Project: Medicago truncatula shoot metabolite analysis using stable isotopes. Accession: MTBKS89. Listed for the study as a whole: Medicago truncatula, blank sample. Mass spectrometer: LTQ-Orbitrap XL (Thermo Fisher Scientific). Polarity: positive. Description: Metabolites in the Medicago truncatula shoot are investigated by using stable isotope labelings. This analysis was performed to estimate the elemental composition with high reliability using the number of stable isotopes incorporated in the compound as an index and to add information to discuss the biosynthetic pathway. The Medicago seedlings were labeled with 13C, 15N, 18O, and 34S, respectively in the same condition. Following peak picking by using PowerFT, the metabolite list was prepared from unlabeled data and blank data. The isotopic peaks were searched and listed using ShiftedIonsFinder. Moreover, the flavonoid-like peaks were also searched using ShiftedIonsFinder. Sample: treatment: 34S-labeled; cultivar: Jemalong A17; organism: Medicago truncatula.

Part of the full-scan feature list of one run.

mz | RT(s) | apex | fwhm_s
610.184 | 3158 | 3.6e5 | 51
1464.117 | 3164 | 1.9e5 | 26
352.321 | 3166 | 1.7e5 | 19
570.509 | 3168 | 2.1e5 | 30
441.337 | 3173 | 1.4e5 | 15
885.331 | 3179 | 9.9e4 | 15
615.499 | 3184 | 2.5e5 | 23
431.377 | 3186 | 2.5e5 | 42
827.492 | 3186 | 2.4e5 | 17
617.420 | 3190 | 6.7e5 | 16
615.405 | 3192 | 2.9e5 | 18
429.373 | 3192 | 2.0e5 | 45
829.508 | 3207 | 4.0e5 | 20
733.478 | 3207 | 9.9e4 | 34
824.552 | 3209 | 3.4e5 | 22
700.536 | 3218 | 1.6e5 | 16
827.492 | 3223 | 1.5e5 | 9
335.258 | 3233 | 1.3e5 | 40
583.415 | 3239 | 2.4e5 | 18
565.404 | 3239 | 1.4e5 | 16
757.525 | 3239 | 1.1e5 | 36
775.536 | 3241 | 2.1e5 | 36
595.472 | 3241 | 1.2e5 | 33
820.593 | 3247 | 7.0e5 | 29
813.491 | 3252 | 1.6e5 | 58
600.417 | 3268 | 1.3e5 | 18
256.263 | 3272 | 6.6e5 | 16
987.602 | 3280 | 1.7e5 | 23
982.647 | 3280 | 1.6e5 | 23
806.542 | 3294 | 5.2e5 | 22
282.285 | 3294 | 1.6e5 | 15
789.515 | 3294 | 1.5e5 | 22
265.253 | 3298 | 1.8e5 | 15
563.551 | 3298 | 1.0e5 | 13
282.272 | 3300 | 1.3e5 | 13
282.287 | 3300 | 1.0e5 | 13
282.270 | 3302 | 1.1e5 | 13
623.407 | 3304 | 1.1e5 | 18
803.565 | 3308 | 7.0e5 | 38
645.470 | 3308 | 1.6e5 | 30
593.276 | 3310 | 5.6e5 | 15
371.101 | 3312 | 1.0e5 | 15
798.609 | 3314 | 6.6e5 | 42
930.615 | 3314 | 1.4e5 | 24
935.571 | 3319 | 1.3e5 | 26
589.245 | 3321 | 1.8e5 | 14
758.222 | 3321 | 1.2e5 | 101
850.251 | 3330 | 2.0e5 | 26
780.563 | 3335 | 1.7e5 | 21
785.518 | 3335 | 1.6e5 | 21
776.233 | 3342 | 3.9e5 | 19
583.415 | 3342 | 3.0e5 | 27
623.407 | 3345 | 1.3e5 | 24
282.279 | 3347 | 2.4e5 | 22
789.549 | 3349 | 2.1e5 | 31
784.594 | 3349 | 1.8e5 | 31
728.523 | 3361 | 1.9e5 | 148
733.478 | 3366 | 1.3e5 | 149
567.420 | 3375 | 6.9e5 | 27
613.425 | 3375 | 1.4e5 | 23
602.429 | 3375 | 1.2e5 | 29
601.425 | 3382 | 2.5e5 | 32
640.437 | 3382 | 1.0e5 | 27
813.513 | 3389 | 3.7e5 | 23
808.557 | 3389 | 2.8e5 | 21
714.552 | 3393 | 1.8e5 | 26
996.310 | 3398 | 3.0e5 | 91
945.555 | 3400 | 2.5e5 | 19
940.599 | 3400 | 2.4e5 | 17
866.461 | 3408 | 2.8e5 | 110
621.271 | 3408 | 2.6e5 | 12
680.480 | 3408 | 2.0e5 | 14
708.512 | 3408 | 1.2e5 | 19
124.087 | 3412 | 6.2e5 | 9
247.166 | 3412 | 5.6e5 | 7
717.445 | 3412 | 3.6e5 | 9
738.505 | 3412 | 3.2e5 | 11
1121.623 | 3412 | 2.6e5 | 9
272.151 | 3412 | 1.8e5 | 7
165.113 | 3412 | 1.7e5 | 7
146.980 | 3412 | 1.6e5 | 9
319.166 | 3412 | 1.3e5 | 14
1116.668 | 3412 | 1.3e5 | 9
876.620 | 3412 | 1.2e5 | 7
643.253 | 3412 | 1.1e5 | 16
771.515 | 3412 | 1.1e5 | 9
125.107 | 3412 | 1.0e5 | 9
144.982 | 3415 | 2.9e5 | 9
125.082 | 3415 | 1.7e5 | 11
